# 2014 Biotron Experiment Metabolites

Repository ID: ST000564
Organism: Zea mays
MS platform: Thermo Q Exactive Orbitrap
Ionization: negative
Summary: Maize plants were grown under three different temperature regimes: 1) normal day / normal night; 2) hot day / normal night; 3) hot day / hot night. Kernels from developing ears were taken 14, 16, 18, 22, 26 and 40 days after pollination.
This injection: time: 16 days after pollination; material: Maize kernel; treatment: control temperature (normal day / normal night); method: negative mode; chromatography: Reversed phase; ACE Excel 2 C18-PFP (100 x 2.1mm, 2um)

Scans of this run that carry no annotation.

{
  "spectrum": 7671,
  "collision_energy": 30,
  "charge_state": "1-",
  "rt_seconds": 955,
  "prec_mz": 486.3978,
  "masses": [200.1092, 241.0069, 244.9233, 339.0975, 440.3937, 467.2296],
  "heights": [715, 710, 619, 604, 1000, 700]
}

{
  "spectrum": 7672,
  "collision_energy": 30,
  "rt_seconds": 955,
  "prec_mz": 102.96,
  "masses": [50.6774, 53.9014, 59.0128, 74.9613],
  "heights": [374, 372, 899, 1000]
}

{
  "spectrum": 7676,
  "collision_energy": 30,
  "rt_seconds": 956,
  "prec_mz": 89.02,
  "masses": [59.0130, 77.0163, 89.0238],
  "heights": [38, 21, 1000]
}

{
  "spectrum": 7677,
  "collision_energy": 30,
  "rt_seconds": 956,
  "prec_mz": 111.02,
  "masses": [59.0131, 111.0199],
  "heights": [1000, 144]
}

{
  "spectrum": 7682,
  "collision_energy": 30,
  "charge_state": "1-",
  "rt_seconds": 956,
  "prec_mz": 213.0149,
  "masses": [168.9902, 178.9729, 197.9916, 213.0156],
  "heights": [182, 52, 1000, 564]
}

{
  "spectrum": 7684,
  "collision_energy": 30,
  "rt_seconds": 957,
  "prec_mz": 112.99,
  "masses": [68.9951, 84.9902],
  "heights": [1000, 50]
}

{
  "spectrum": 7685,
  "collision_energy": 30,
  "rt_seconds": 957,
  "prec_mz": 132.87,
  "masses": [53.9803, 68.9948, 71.0130, 87.9087, 112.9853, 115.0035, 120.0389, 132.8675],
  "heights": [9, 39, 11, 8, 14, 58, 9, 1000]
}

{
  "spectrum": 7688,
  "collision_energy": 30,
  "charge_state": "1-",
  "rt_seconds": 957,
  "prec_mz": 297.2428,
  "masses": [71.0792, 84.0356, 123.8973, 251.2370, 297.2437],
  "heights": [68, 61, 69, 293, 1000]
}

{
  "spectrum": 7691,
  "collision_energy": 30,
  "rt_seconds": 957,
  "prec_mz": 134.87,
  "masses": [115.0207],
  "heights": [1000]
}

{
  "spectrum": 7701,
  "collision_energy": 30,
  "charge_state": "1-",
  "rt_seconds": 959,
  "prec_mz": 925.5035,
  "masses": [112.9855, 152.9961, 223.0025, 241.0120, 279.2329, 280.2363, 315.0493, 415.2259, 577.2816, 857.5154],
  "heights": [68, 79, 47, 303, 1000, 43, 47, 140, 119, 201]
}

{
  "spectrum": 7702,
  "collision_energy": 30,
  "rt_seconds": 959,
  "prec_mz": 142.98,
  "masses": [71.0130, 75.0080, 82.0463, 83.0132, 96.9694, 96.9757, 98.9064, 113.0242],
  "heights": [68, 1000, 51, 59, 88, 158, 223, 48]
}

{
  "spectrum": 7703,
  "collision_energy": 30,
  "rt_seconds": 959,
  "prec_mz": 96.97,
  "masses": [78.9585, 96.9694],
  "heights": [1000, 209]
}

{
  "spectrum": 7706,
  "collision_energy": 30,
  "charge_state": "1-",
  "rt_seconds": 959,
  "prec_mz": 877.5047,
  "masses": [112.9859, 116.8942, 152.9961, 223.0009, 241.0133, 255.2335, 256.2372, 391.2270, 553.2798, 809.5246],
  "heights": [54, 44, 195, 85, 354, 1000, 72, 247, 226, 335]
}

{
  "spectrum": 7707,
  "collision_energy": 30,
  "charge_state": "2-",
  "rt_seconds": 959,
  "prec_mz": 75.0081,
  "masses": [52.0754, 66.9391, 72.9924, 75.0080, 85.1211],
  "heights": [34, 37, 44, 1000, 50]
}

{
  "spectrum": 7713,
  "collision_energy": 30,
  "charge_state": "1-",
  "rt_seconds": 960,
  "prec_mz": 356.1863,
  "masses": [89.0239, 149.0967, 159.0058, 194.0817, 219.0166, 338.1732, 356.1861],
  "heights": [8, 62, 8, 184, 8, 9, 1000]
}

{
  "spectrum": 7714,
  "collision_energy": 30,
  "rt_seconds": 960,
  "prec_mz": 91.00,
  "masses": [50.7835, 61.5349, 63.7512, 66.2878],
  "heights": [1000, 830, 868, 852]
}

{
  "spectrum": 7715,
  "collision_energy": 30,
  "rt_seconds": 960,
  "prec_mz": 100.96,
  "masses": [51.0424, 57.0337, 59.0130, 60.9507, 73.0288, 91.9784, 100.9605],
  "heights": [8, 12, 18, 7, 62, 9, 1000]
}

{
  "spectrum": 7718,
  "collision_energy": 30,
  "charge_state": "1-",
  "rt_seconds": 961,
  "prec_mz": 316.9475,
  "masses": [112.9858],
  "heights": [1000]
}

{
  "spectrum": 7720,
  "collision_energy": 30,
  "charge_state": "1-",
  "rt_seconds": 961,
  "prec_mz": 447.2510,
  "masses": [279.2331, 280.2382],
  "heights": [1000, 107]
}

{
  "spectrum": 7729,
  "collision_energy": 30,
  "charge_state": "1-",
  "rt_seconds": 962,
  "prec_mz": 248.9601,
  "masses": [112.9854],
  "heights": [1000]
}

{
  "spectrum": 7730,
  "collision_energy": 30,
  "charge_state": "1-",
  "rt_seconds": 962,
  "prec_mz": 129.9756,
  "masses": [61.9877],
  "heights": [1000]
}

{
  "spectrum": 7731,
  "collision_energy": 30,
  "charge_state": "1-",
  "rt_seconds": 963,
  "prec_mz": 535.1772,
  "masses": [96.9758, 96.9922, 98.9716, 217.0170, 261.8013, 449.1602, 469.1649, 470.1722],
  "heights": [174, 122, 894, 54, 72, 93, 1000, 84]
}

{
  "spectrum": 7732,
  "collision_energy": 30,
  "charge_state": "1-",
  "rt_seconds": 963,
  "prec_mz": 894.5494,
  "masses": [112.9857, 279.2325],
  "heights": [1000, 57]
}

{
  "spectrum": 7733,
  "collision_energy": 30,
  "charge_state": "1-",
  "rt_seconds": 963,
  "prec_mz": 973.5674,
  "masses": [241.0130, 277.0735, 279.2337, 281.0083, 417.8453, 491.9155, 868.7877, 958.8481],
  "heights": [512, 495, 1000, 527, 540, 551, 586, 602]
}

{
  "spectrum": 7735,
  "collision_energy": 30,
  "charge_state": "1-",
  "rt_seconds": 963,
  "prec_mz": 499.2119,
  "masses": [85.9344, 92.1044, 193.8423, 242.1658, 313.8020, 358.9990],
  "heights": [847, 948, 920, 815, 1000, 915]
}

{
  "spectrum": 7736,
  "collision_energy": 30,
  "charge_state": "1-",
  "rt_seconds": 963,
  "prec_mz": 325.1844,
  "masses": [52.9114, 53.9681, 140.1256, 189.9248, 213.7821, 266.3248, 284.3104, 325.1841],
  "heights": [46, 45, 48, 41, 42, 45, 50, 1000]
}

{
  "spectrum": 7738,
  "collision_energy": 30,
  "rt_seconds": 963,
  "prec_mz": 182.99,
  "masses": [68.9951, 112.9854],
  "heights": [247, 1000]
}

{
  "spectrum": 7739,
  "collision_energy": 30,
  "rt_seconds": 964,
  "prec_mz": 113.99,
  "masses": [68.9950, 84.9901],
  "heights": [1000, 44]
}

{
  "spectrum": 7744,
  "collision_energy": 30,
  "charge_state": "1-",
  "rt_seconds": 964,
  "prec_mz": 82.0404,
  "masses": [67.0912, 76.8070, 79.4687, 82.0405],
  "heights": [165, 153, 161, 1000]
}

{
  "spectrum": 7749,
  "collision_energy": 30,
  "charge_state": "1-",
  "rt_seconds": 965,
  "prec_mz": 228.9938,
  "masses": [68.9950, 112.9855, 182.9891],
  "heights": [108, 1000, 402]
}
